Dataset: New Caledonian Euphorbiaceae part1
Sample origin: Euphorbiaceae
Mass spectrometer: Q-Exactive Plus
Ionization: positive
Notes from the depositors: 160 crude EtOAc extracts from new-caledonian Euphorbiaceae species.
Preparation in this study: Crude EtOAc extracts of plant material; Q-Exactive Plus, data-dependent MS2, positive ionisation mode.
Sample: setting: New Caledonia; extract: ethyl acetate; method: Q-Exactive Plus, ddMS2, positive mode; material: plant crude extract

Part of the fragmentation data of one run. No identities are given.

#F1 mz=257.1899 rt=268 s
[119.0858, 21]
[121.1014, 100]
[145.1011, 30]
[157.1012, 26]
[159.1169, 30]
[171.1167, 21]
[173.1325, 32]
[199.1481, 53]
[239.1792, 20]
[257.1899, 63]

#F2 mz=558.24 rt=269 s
[103.0545, 12]
[131.0491, 100]
[132.0524, 14]

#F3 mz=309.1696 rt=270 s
[81.0703, 49]
[111.0806, 100]
[135.0804, 49]
[145.1011, 55]
[147.0804, 51]
[161.0961, 63]
[189.1273, 81]
[203.1429, 70]
[213.1271, 54]
[231.1376, 56]

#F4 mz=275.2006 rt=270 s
[81.0704, 33]
[91.0546, 38]
[95.0859, 33]
[105.0701, 71]
[107.0858, 32]
[119.0857, 71]
[133.1012, 87]
[147.1168, 80]
[159.1167, 38]
[275.2002, 100]

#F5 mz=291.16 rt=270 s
[81.0703, 43]
[93.0703, 52]
[109.0650, 82]
[119.0857, 54]
[121.0649, 92]
[135.0804, 49]
[137.0596, 100]
[145.1013, 44]
[161.0960, 42]
[231.1378, 54]

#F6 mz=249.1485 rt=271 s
[99.0444, 47]
[119.0858, 52]
[121.1012, 49]
[133.1012, 50]
[137.0961, 100]
[161.0961, 56]
[185.1324, 50]
[189.1273, 60]
[203.1430, 65]
[249.1481, 68]

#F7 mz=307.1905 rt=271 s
[55.0550, 12]
[57.0342, 25]
[81.0704, 19]
[83.0496, 75]
[91.0546, 13]
[93.0703, 14]
[95.0859, 13]
[111.0443, 100]
[119.0858, 13]
[289.1798, 11]

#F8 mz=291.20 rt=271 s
[81.0703, 99]
[93.0702, 97]
[95.0858, 73]
[107.0857, 77]
[109.0650, 96]
[119.0856, 100]
[121.0649, 83]
[135.0803, 99]
[145.1010, 73]
[161.0959, 74]

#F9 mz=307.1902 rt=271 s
[55.0549, 17]
[57.0342, 26]
[67.0548, 16]
[81.0703, 26]
[83.0496, 84]
[93.0702, 19]
[95.0858, 17]
[111.0442, 100]
[119.0856, 17]
[147.0802, 15]

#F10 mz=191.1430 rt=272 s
[105.0701, 21]
[107.0858, 16]
[121.1013, 14]
[131.0855, 24]
[133.1012, 100]
[135.0804, 14]
[145.1011, 12]
[149.1324, 32]
[173.1324, 29]
[191.1429, 24]

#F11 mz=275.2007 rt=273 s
[91.0546, 40]
[93.0703, 37]
[95.0859, 39]
[105.0701, 71]
[107.0858, 36]
[119.0856, 67]
[133.1012, 84]
[147.1167, 70]
[159.1168, 53]
[275.2004, 100]

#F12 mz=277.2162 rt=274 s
[67.0548, 40]
[79.0547, 50]
[81.0704, 56]
[93.0703, 100]
[95.0859, 51]
[107.0859, 78]
[121.1014, 80]
[133.1012, 34]
[135.1169, 77]
[149.1325, 34]
